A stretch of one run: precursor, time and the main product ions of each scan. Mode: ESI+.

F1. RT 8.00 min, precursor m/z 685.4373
very strong (above 50% of base peak): 685.4367
weak (below 4%): 685.5511

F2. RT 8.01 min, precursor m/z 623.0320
very strong (above 50% of base peak): 540.0039,621.5060,623.0318
strong (15-50%): 475.9890,477.9849,558.0148
medium (4-15%): 239.0740,289.9320,331.9460,349.1913,351.9511,366.1792,373.9595,393.9648,413.9705,415.9674,455.9833,457.9817,541.0069,620.3893,621.3875
weak (below 4%): 290.9167,329.9482,395.9577,559.0178

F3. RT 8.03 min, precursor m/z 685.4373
very strong (above 50% of base peak): 685.4365

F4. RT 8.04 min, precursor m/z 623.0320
very strong (above 50% of base peak): 540.0035,623.0313
strong (15-50%): 393.9654,475.9895,477.9860,558.0154,621.5046
medium (4-15%): 239.0727,331.9434,349.1911,351.9518,353.9460,366.1820,413.9731,415.9669,455.9818,457.9786,541.0046,620.3846,621.3937
weak (below 4%): 291.9247,311.9394

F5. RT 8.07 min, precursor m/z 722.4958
very strong (above 50% of base peak): 685.4373
strong (15-50%): 686.4404
medium (4-15%): 495.2641,496.2666,551.3287,552.3303,607.3920,608.3947,663.4556

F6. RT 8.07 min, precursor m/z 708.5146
very strong (above 50% of base peak): 495.2625,551.3273,607.3906,663.4541
strong (15-50%): 439.1931,496.2714,552.3306,608.3948,664.4573,705.5637
medium (4-15%): 553.3380,609.3869,665.4633,706.5806

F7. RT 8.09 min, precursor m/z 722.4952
very strong (above 50% of base peak): 685.4370
strong (15-50%): 686.4412
medium (4-15%): 495.2625,496.2655,551.3273,552.3303,607.3912,608.3970,663.4553,664.4604

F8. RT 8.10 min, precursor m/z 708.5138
very strong (above 50% of base peak): 495.2649,551.3270,607.3903,663.4527
strong (15-50%): 439.1995,496.2667,552.3320,608.3949,664.4594,705.5690
medium (4-15%): 123.0149,177.0667,283.2518,440.2011,497.2840,553.3363,609.4042,639.5098,665.4630,706.5754

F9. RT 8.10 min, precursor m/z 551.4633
very strong (above 50% of base peak): 551.4618
weak (below 4%): 101.0409,123.0167,159.0933,267.1038,279.1094,283.2456,295.1468,377.1860,548.4362,548.5186,549.2889,549.3361,549.4451

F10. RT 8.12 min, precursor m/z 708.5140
very strong (above 50% of base peak): 495.2635,551.3270,607.3901,663.4572
strong (15-50%): 496.2665,552.3318,608.3974,664.4587
medium (4-15%): 255.1073,329.1545,439.2013,497.2693,553.3304,609.3995,639.4929,665.4644,705.5536,706.4869,706.5721,708.5079

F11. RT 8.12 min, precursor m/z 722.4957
very strong (above 50% of base peak): 685.4370
strong (15-50%): 686.4415
medium (4-15%): 495.2627,496.2658,551.3282,552.3281,607.3903,608.3922,663.4544

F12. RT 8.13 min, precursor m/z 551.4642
very strong (above 50% of base peak): 551.4619
medium (4-15%): 119.0575,121.0748,156.0739,177.0696,179.0494,187.1276,197.0546,237.0928,298.3384,549.2921,549.4838,549.5104

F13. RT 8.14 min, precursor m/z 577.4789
very strong (above 50% of base peak): 535.2690,577.4785
strong (15-50%): 536.2733
medium (4-15%): 435.2517,507.2751,534.2602,575.3933,575.4628
weak (below 4%): 123.0145,181.0624,447.2170,508.2754,575.2994,575.3556

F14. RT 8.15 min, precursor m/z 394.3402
very strong (above 50% of base peak): 394.3401
medium (4-15%): 134.0710,322.2436,323.2497,335.1754
weak (below 4%): 123.0136,124.9958,179.0849,209.0606,293.1552,307.1457,335.1346,392.2057,392.2400

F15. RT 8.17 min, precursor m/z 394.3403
very strong (above 50% of base peak): 394.3398
strong (15-50%): 134.0710
medium (4-15%): 177.0686,193.0660,209.0615,323.2517,335.1723
weak (below 4%): 123.0904,153.0329,181.0647,205.1036,221.0974,223.0754,247.0811,265.0952,322.2451

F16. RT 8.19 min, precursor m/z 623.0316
very strong (above 50% of base peak): 540.0027,623.0308
strong (15-50%): 239.0739,393.9640,475.9907,477.9839,558.0147
medium (4-15%): 224.1497,289.9320,331.9438,351.9519,366.1808,413.9689,415.9676,455.9819,457.9760,479.2706,541.0058,620.3890,621.3903,621.5078
weak (below 4%): 291.9255,333.9395,353.9434,367.1860,478.9868

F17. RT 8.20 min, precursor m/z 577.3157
very strong (above 50% of base peak): 535.2693,577.3160
strong (15-50%): 536.2718
medium (4-15%): 507.2674,534.2521,537.2744,549.3201,575.2996,575.4100,575.4554
weak (below 4%): 224.1482,447.2138,574.4861,575.5458

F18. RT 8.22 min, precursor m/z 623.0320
very strong (above 50% of base peak): 540.0041,623.0322
strong (15-50%): 239.0734,393.9625,455.9845,475.9909,477.9844,558.0158,620.3893
medium (4-15%): 289.9327,290.9173,291.9289,331.9439,351.9499,366.1815,373.9583,413.9707,414.9621,415.9673,457.9799,478.9871,479.2697,541.0063,621.3901,621.5184
weak (below 4%): 269.9234

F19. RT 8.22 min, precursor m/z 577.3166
very strong (above 50% of base peak): 535.2683,577.3156
strong (15-50%): 536.2670
medium (4-15%): 507.2762,575.4154
weak (below 4%): 123.0154,224.1451,250.2374,277.1252,434.2393,435.2494,447.2145,508.2692,534.2620,537.2890,549.3223,574.4832,575.2855,575.3814

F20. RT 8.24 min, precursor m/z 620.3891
very strong (above 50% of base peak): 540.0046
strong (15-50%): 455.9845,475.9911,477.9862,558.0149,620.3895
medium (4-15%): 224.1474,239.0740,289.9315,331.9446,333.9398,351.9506,366.1833,373.9565,393.9639,413.9731,415.9674,457.9804,478.9787,479.2648,541.0050,617.5149,618.5110

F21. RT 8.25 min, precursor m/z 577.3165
very strong (above 50% of base peak): 535.2675,577.3155
strong (15-50%): 536.2729
medium (4-15%): 575.3926
weak (below 4%): 224.1481,250.2398,255.1064,506.2302,507.2766,508.2732,517.2664,533.2571,537.2780,574.4879,575.3124,575.4689

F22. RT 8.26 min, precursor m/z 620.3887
very strong (above 50% of base peak): 540.0032
strong (15-50%): 239.0732,366.1798,393.9630,415.9664,455.9844,475.9904,477.9854,558.0146,617.5095,620.3866
medium (4-15%): 125.9652,224.1505,331.9456,351.9504,353.9462,413.9713,416.9538,476.9933,478.9840,479.2695,541.0077,559.0134,618.5099

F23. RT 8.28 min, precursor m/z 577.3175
very strong (above 50% of base peak): 535.2698,577.3160
strong (15-50%): 536.2704
medium (4-15%): 507.2676,537.2742,549.3187,575.3848,575.4180
weak (below 4%): 209.0600,224.1457,435.2491,447.2146,534.2607,575.4965

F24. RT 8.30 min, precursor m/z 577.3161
very strong (above 50% of base peak): 535.2698,577.3174
strong (15-50%): 536.2720
medium (4-15%): 507.2707,575.4150
weak (below 4%): 101.0414,435.2530,506.2252,508.2798,517.2544,534.2573,537.2742

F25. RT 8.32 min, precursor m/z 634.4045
very strong (above 50% of base peak): 239.0734,352.1656,634.4049
strong (15-50%): 225.0585,479.2692,631.5318
medium (4-15%): 156.1163,210.1300,232.1167,240.0764,283.2511,293.1628,353.1645,355.2522,357.1877,382.1804,480.2666,593.2756,632.5276
weak (below 4%): 137.0303,181.0662,253.1277,533.2496,631.3397,631.4567

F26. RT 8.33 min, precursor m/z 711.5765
very strong (above 50% of base peak): 711.5760
medium (4-15%): 177.0670,607.3997,641.4898,642.4887
weak (below 4%): 123.0148,179.0510,207.0792,237.0975,284.2609,311.1770,339.1357,369.1774,496.2667,551.3309,552.3401,663.4554,708.4650,708.5177,708.5898,709.1584,709.5411,709.5832

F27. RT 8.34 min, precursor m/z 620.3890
very strong (above 50% of base peak): 540.0043
strong (15-50%): 239.0732,366.1818,393.9632,455.9842,475.9906,477.9859,558.0150,620.3862
medium (4-15%): 125.9652,224.1478,269.9283,289.9321,311.9369,331.9437,333.9383,351.9513,354.9313,367.2530,373.9556,413.9720,415.9654,457.9743,479.2692,541.0085,617.5073,618.5181

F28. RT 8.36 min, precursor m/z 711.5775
very strong (above 50% of base peak): 711.5782
medium (4-15%): 641.4884
weak (below 4%): 177.0666,181.0645,193.0676,207.0829,221.1029,237.0891,311.1352,329.1445,347.1833,399.1935,425.2175,471.3197,495.2621,496.2643,551.3338,607.3842,642.4885,643.4936,655.5867,663.4572,665.5441,708.5842,709.5200,709.5881

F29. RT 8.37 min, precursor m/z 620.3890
very strong (above 50% of base peak): 540.0038
strong (15-50%): 239.0746,366.1807,393.9631,455.9819,475.9890,477.9851,558.0153,620.3891
medium (4-15%): 224.1477,269.9226,283.2505,289.9329,290.9184,331.9447,351.9521,353.9502,367.1796,367.2537,373.9527,413.9721,415.9667,457.9802,478.9927,479.2668,541.0043,617.5123,618.5194

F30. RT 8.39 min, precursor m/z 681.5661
very strong (above 50% of base peak): 681.5648
strong (15-50%): 359.0210
medium (4-15%): 225.0266,239.0802,299.0535,341.0088,355.0635,429.0813
weak (below 4%): 147.0398,149.0214,167.0362,221.0692,223.0465,237.0945,266.9895,267.1053,284.9967,297.2624,356.0628,360.0185,361.0165,418.9921,430.0828,552.3237,607.3889,642.4927,678.5571,679.5527

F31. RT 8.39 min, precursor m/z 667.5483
very strong (above 50% of base peak): 667.5499
medium (4-15%): 283.2512,311.2849
weak (below 4%): 123.0174,181.0639,195.0800,209.0601,223.0785,284.2527,312.2883,394.3429,612.5003,650.5464,651.5702,664.4604,664.5577,665.3572,665.4827,665.5305

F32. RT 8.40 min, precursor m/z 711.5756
very strong (above 50% of base peak): 711.5767
medium (4-15%): 641.4847
weak (below 4%): 177.0663,197.0617,253.0963,307.1388,495.2634,551.3235,607.3899,642.4875,708.5811,709.4102,709.5825

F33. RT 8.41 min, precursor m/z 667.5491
very strong (above 50% of base peak): 667.5500
medium (4-15%): 283.2513,311.2855
weak (below 4%): 163.1246,216.9091,223.1204,250.2034,284.2588,309.1610,312.2883,339.1421,394.3348,427.2957,449.2401,496.2704,650.5488,664.5619,665.3127,665.4390,665.5330

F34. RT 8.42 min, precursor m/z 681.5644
very strong (above 50% of base peak): 681.5655
strong (15-50%): 359.0200
medium (4-15%): 149.0224,221.0680,225.0262,239.0795,284.9990,299.0509,341.0086,355.0619,360.0180,429.0833
weak (below 4%): 73.0128,123.0164,167.0341,223.0483,226.0277,240.0793,281.0421,300.0554,311.2881,342.9993,356.0627,361.0128,418.9917,430.0831,431.0793,679.5427

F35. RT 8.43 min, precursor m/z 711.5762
very strong (above 50% of base peak): 711.5779
strong (15-50%): 708.5867
medium (4-15%): 207.0806,551.3170,641.4887,709.3522,709.5782
weak (below 4%): 123.0179,177.0683,179.0503,179.0838,268.1106,284.2563,495.2613,643.4819,664.4681,708.3798,709.4788

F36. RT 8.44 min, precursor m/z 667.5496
very strong (above 50% of base peak): 667.5499
medium (4-15%): 283.2517,311.2830
weak (below 4%): 123.0163,137.0341,158.9411,219.1552,249.0969,250.2060,251.1081,263.1146,284.2542,285.2599,295.1428,312.2899,389.2199,394.3460,496.2639,552.3318,650.5543,651.5582,664.3783,664.4565,664.5613,665.5353

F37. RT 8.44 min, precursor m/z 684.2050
very strong (above 50% of base peak): 681.5662,682.5706
strong (15-50%): 239.0800,355.0606,359.0210,429.0841
medium (4-15%): 149.0211,167.0356,221.0672,225.0260,240.0820,284.9980,299.0517,341.0093,342.0131,356.0607,357.0574,360.0204,361.0169,418.9897,430.0869,431.0861

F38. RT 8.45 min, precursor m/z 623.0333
very strong (above 50% of base peak): 623.0322
strong (15-50%): 540.0045,558.0140,620.3889,621.3930
medium (4-15%): 239.0748,366.1808,367.2542,393.9661,455.9799,475.9915,477.9861,479.2690,541.0094

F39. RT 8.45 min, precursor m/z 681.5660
very strong (above 50% of base peak): 681.5649
strong (15-50%): 355.0612,359.0217
medium (4-15%): 149.0218,167.0332,221.0677,225.0266,239.0797,284.9973,299.0493,341.0085,360.0212,429.0839
weak (below 4%): 73.0139,147.0413,240.0777,266.9868,281.0409,295.0909,300.0505,311.2822,356.0595,400.9744,418.9859,430.0861,431.0832,474.9962,495.2604

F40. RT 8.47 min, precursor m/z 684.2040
very strong (above 50% of base peak): 681.5652
strong (15-50%): 239.0800,355.0614,359.0201,429.0819,682.5700
medium (4-15%): 73.0132,149.0218,167.0335,207.0147,221.0672,225.0272,284.9976,299.0503,341.0105,342.0108,356.0637,360.0186,361.0199,418.9911,430.0839,431.0805

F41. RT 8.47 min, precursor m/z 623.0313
very strong (above 50% of base peak): 540.0032,623.0320
strong (15-50%): 620.3872,621.3929
medium (4-15%): 239.0744,366.1804,367.2528,393.9665,415.9675,455.9812,475.9908,477.9845,479.2697,480.2713,541.0023,558.0163

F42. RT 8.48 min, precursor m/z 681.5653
very strong (above 50% of base peak): 681.5653
strong (15-50%): 239.0791,355.0625,359.0204,429.0810
medium (4-15%): 149.0214,167.0359,221.0677,225.0281,284.9963,299.0500,341.0068,356.0623,360.0204
weak (below 4%): 73.0135,91.0275,223.0464,240.0806,266.9862,281.0382,311.2842,342.0084,361.0189,418.9899,430.0843,431.0798,475.0042,679.5578

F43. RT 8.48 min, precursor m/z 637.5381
very strong (above 50% of base peak): 637.5391
medium (4-15%): 239.0737,352.1665,634.4038,635.4066
weak (below 4%): 123.0155,124.9922,181.0606,195.0774,209.0621,210.1300,225.0589,232.1131,237.0983,283.2547,284.1703,284.2506,297.1182,311.2814,353.1649,365.1951,479.2684,480.2707,481.2729,634.1600,634.5883,635.3276,635.5220

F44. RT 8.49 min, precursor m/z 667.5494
very strong (above 50% of base peak): 667.5499
medium (4-15%): 283.2508,311.2831
weak (below 4%): 123.0141,137.0367,181.0629,195.0789,197.0621,211.0750,219.1598,235.1102,250.2040,265.0932,284.2530,312.2853,370.2300,374.2643,391.2069,394.3506,496.2690,650.5519,651.5551,664.5566,665.3403,665.5281,665.5664

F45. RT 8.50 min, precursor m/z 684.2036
very strong (above 50% of base peak): 359.0205,681.5668,682.5672
strong (15-50%): 225.0271,239.0798,341.0076,355.0622,429.0822
medium (4-15%): 149.0220,167.0345,221.0662,223.0496,240.0811,284.9973,299.0524,300.0516,342.0068,356.0608,357.0629,360.0203,361.0170,400.9820,418.9868,430.0826,431.0849

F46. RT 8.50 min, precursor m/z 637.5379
very strong (above 50% of base peak): 637.5388
medium (4-15%): 239.0749,352.1644,634.4055,635.4053
weak (below 4%): 123.0146,156.1146,210.1326,211.0772,224.1488,225.0576,226.0606,232.1125,240.0748,283.2523,284.2544,353.1613,354.1700,357.1967,361.2170,479.2678,480.2705,575.2984,593.2765,634.4872,634.5244,635.3342,635.5248

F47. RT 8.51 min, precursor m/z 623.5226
very strong (above 50% of base peak): 623.5220
strong (15-50%): 477.9858,540.0046
medium (4-15%): 239.0743,351.9527,366.1807,393.9620,413.9716,415.9666,455.9849,475.9889,541.0078,558.0158,620.3906,621.3948
weak (below 4%): 224.1486,269.9252,287.9342,289.9335,290.9184,331.9450,367.1822,373.9605,457.9774,478.9836,479.2684,559.0234,620.5344

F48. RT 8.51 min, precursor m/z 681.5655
very strong (above 50% of base peak): 681.5653
strong (15-50%): 355.0623,359.0209,429.0822
medium (4-15%): 149.0218,167.0339,221.0697,225.0270,239.0794,284.9989,299.0504,341.0071,356.0630,360.0230,418.9940
weak (below 4%): 73.0132,207.0165,223.0434,266.9890,281.0377,300.0531,342.0095,342.9968,357.0604,361.0208,430.0830,474.9979,679.5618

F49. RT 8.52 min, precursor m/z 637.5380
very strong (above 50% of base peak): 637.5391
medium (4-15%): 239.0739,352.1647,634.4035,635.4052
weak (below 4%): 97.0729,181.0630,193.0691,195.0444,197.0579,210.1328,224.1479,225.0591,232.1174,240.0743,250.1314,281.1205,283.2506,353.1681,479.2711,480.2724,575.2973,593.2802,634.4646,634.5057,635.3113,635.5292,635.5881

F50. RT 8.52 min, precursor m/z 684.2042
very strong (above 50% of base peak): 681.5670,682.5676
strong (15-50%): 239.0799,359.0214
medium (4-15%): 149.0211,167.0348,221.0664,225.0269,284.9984,299.0516,341.0084,355.0625,356.0612,360.0222,361.0198,429.0838,430.0852

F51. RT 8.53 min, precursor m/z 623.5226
very strong (above 50% of base peak): 623.5225
strong (15-50%): 540.0036
medium (4-15%): 239.0747,366.1830,393.9643,413.9730,455.9846,475.9895,477.9841,541.0070,558.0164,620.3914,621.3928
weak (below 4%): 224.1493,247.9175,269.9238,289.9326,331.9428,333.9403,351.9506,353.9468,367.1817,395.9645,415.9677,457.9779,478.9831,479.2686,621.9389

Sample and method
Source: Moorena sp.
Acquired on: impact HD
Study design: Crude extracts of field-collected -cultured Moorena bouillonii and related Lyngbya cyanobacteria from many tropical sites were profiled by LC-MS/MS for molecular networking. Samples include QC and analysis blanks; sites include shrimp-associated and non-associated collections.
Material: cyanobacterial biomass
Setting: American Samoa
Extract: dichloromethane-methanol (2:1)
Latitude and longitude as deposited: 14.28 S, 170.64 W
Study: Moorena bouillonii extracts
Keywords: Cyanobacterium, Moorena bouillonii
